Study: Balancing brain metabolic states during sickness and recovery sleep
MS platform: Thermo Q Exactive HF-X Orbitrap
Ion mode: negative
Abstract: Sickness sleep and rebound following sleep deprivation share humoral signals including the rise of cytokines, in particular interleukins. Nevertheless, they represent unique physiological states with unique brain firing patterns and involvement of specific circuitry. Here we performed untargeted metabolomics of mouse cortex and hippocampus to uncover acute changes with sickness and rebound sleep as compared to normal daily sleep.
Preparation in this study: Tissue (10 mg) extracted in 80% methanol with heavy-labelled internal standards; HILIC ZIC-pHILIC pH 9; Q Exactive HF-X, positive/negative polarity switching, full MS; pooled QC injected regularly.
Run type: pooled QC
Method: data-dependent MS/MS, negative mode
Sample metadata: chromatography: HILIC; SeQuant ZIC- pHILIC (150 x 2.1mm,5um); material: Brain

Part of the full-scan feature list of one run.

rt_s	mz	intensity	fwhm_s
1244	121.029	5.2e6	10
1244	117.928	4.8e6	11
1246	93.034	5.0e6	3
1247	166.993	1.4e6	8
1248	115.076	6.1e6	6
1248	157.123	5.3e6	86
1248	219.175	3.8e6	12
1248	93.001	9.1e5	8
1249	121.029	5.3e6	16
1249	93.034	5.1e6	7
1249	117.928	5.0e6	10
1249	87.045	4.3e6	16
1249	143.108	4.1e6	161
1249	96.969	2.1e6	10
1249	114.934	2.1e6	16
1249	171.139	1.9e6	8
1249	118.927	1.3e6	19
1249	416.704	5.4e5	87
1250	101.061	5.2e6	20
1250	129.092	3.2e6	29
1251	106.041	2.8e6	3
1251	179.056	9.6e5	8
1251	255.233	3.3e6	20
1252	161.913	3.4e6	16
1252	73.029	3.0e6	15
1252	85.029	1.2e6	25
1252	199.170	1.2e6	11
1254	115.076	5.8e6	3
1254	87.045	4.2e6	4
1254	114.934	2.0e6	6
1255	94.981	7.0e6	5
1257	87.045	4.2e6	3
1258	84.009	1.5e6	11
1258	93.001	8.5e5	4
1259	118.918	2.1e6	34
1260	171.139	1.8e6	6
1260	166.993	1.6e6	19
1261	115.076	5.9e6	9
1261	87.045	4.3e6	8
1262	121.029	5.0e6	8
1262	174.041	3.6e6	17
1262	255.233	3.3e6	17
1262	179.056	1.0e6	6
1263	93.034	4.9e6	4
1263	283.264	2.4e6	302
1264	199.170	1.1e6	7
1265	101.061	5.2e6	5
1265	87.045	4.3e6	8
1265	114.934	2.1e6	16
1269	135.945	8.2e5	40
1270	91.022	6.0e6	3
1270	121.029	5.3e6	7
1270	93.034	5.1e6	7
1270	117.928	5.1e6	15
1270	96.969	2.3e6	41
1270	316.779	2.1e6	138
1270	84.009	1.6e6	10
1270	179.056	9.7e5	8
1271	237.124	1.6e6	97
1271	106.041	1.4e6	14
1271	101.061	5.1e6	6
1272	91.022	6.1e6	9
1273	87.045	4.3e6	14
1273	73.029	3.1e6	12
1273	112.052	3.0e6	4
1273	166.994	1.4e6	4
1274	101.061	5.0e6	4
1275	121.029	4.9e6	5
1276	101.061	5.2e6	6
1276	93.034	5.0e6	7
1276	174.041	3.4e6	13
1276	171.139	1.9e6	9
1276	179.056	9.0e5	5
1279	73.029	2.9e6	5
1280	91.022	5.9e6	5
1280	89.024	2.4e6	21
1281	115.076	6.0e6	21
1281	93.034	4.6e6	4
1281	219.175	3.9e6	11
1281	112.052	3.6e6	10
1281	199.170	1.1e6	5
1281	179.056	9.8e5	4
1282	161.913	2.2e6	9
1282	171.139	1.8e6	10
1283	106.041	2.0e6	3
1283	93.001	8.5e5	5
1284	115.076	5.8e6	4
1284	174.041	3.1e6	7
1284	179.056	8.6e5	12
1285	121.029	5.0e6	10
1285	117.928	4.5e6	14
1285	73.029	3.0e6	7
1285	129.092	3.0e6	7
1289	166.993	1.4e6	17
1290	101.061	5.0e6	6
1290	118.927	1.1e6	75
1291	171.139	1.8e6	10
1292	174.041	3.3e6	7
1293	112.051	3.0e6	49
1293	106.041	1.6e6	3
1295	179.056	8.8e5	4
1296	87.045	4.4e6	10
1296	199.170	1.1e6	21
1298	117.928	4.1e6	23
1298	135.945	8.5e5	8
1299	91.022	6.1e6	21
1299	115.076	5.9e6	13
1299	93.001	8.6e5	8
1300	121.029	5.0e6	21
1300	174.041	3.3e6	9
1300	73.029	3.1e6	24
1300	237.124	1.8e6	27
1301	255.233	3.6e6	82
1301	89.024	1.8e6	8
1302	128.035	7.0e6	9
1302	165.041	6.2e5	32
1305	219.175	3.8e6	27
1306	87.045	4.2e6	8
1306	171.139	1.8e6	14
1308	91.022	5.5e6	5
1310	101.061	4.7e6	5
1310	121.029	5.1e6	14
1311	115.076	5.9e6	10
1311	89.024	2.0e6	15
1311	152.035	5.4e5	40
1314	91.022	6.2e6	8
1314	93.034	5.2e6	14
1314	106.041	3.9e6	4
1314	109.041	9.4e5	4
1314	83.025	7.9e5	4
1314	107.036	7.2e5	4
1315	87.045	4.1e6	4
1315	174.041	3.1e6	10
1315	161.913	1.7e6	12
1315	93.001	9.1e5	22
1317	93.034	5.0e6	10
1317	87.045	4.2e6	10
1317	171.139	1.8e6	3
1317	179.056	8.7e5	10
1318	115.076	5.9e6	11
1319	219.175	3.9e6	12
1320	91.022	6.0e6	5
1320	157.123	5.0e6	12
1320	129.092	3.0e6	23
1320	199.170	1.1e6	11
1321	85.029	1.2e6	82
1322	101.061	4.8e6	4
1323	91.022	5.7e6	4
1323	89.024	2.1e6	22
1324	216.854	3.9e6	139
1326	101.061	5.1e6	11
1326	87.045	4.1e6	9
1326	171.139	1.8e6	39
1326	78.959	5.6e5	40
1327	121.029	5.0e6	12
1327	93.034	4.9e6	7
1327	129.056	5.5e5	74
1328	157.123	4.9e6	68
1328	174.041	3.0e6	10
1330	128.035	6.3e6	3
1330	219.175	3.6e6	10
1330	179.056	8.1e5	9
1331	93.001	8.5e5	19
1332	115.076	5.5e6	3
1332	165.041	5.8e5	10
1334	121.029	4.7e6	6
1336	94.980	7.0e6	17
1337	179.056	8.8e5	13
1338	96.969	2.0e6	5
1338	121.029	4.9e6	23
1338	84.009	1.6e6	79
1338	106.041	1.4e6	4
1339	128.035	5.8e6	6
1339	174.041	3.0e6	16
1339	112.051	2.8e6	15
1340	118.918	9.0e5	5
1341	117.929	2.9e6	5
1341	166.993	1.8e6	90
1341	161.913	1.5e6	25
1342	87.045	4.2e6	15
1343	106.041	2.3e6	3
1345	93.034	5.0e6	21
1345	93.001	9.0e5	16
1346	219.175	3.8e6	22
1346	118.918	7.1e5	4
1347	73.029	2.9e6	9
1347	89.024	1.9e6	8
1347	179.056	7.3e5	4
1348	116.927	5.8e5	5
1352	128.035	5.9e6	13
1352	101.061	5.0e6	22
1352	73.029	2.8e6	4
1352	179.056	8.2e5	17
1354	174.041	3.0e6	5
1354	73.029	2.9e6	5
1354	89.024	1.9e6	9
1354	237.124	1.7e6	204
1354	85.029	1.2e6	20
1355	87.045	4.2e6	11
1355	117.929	2.9e6	11
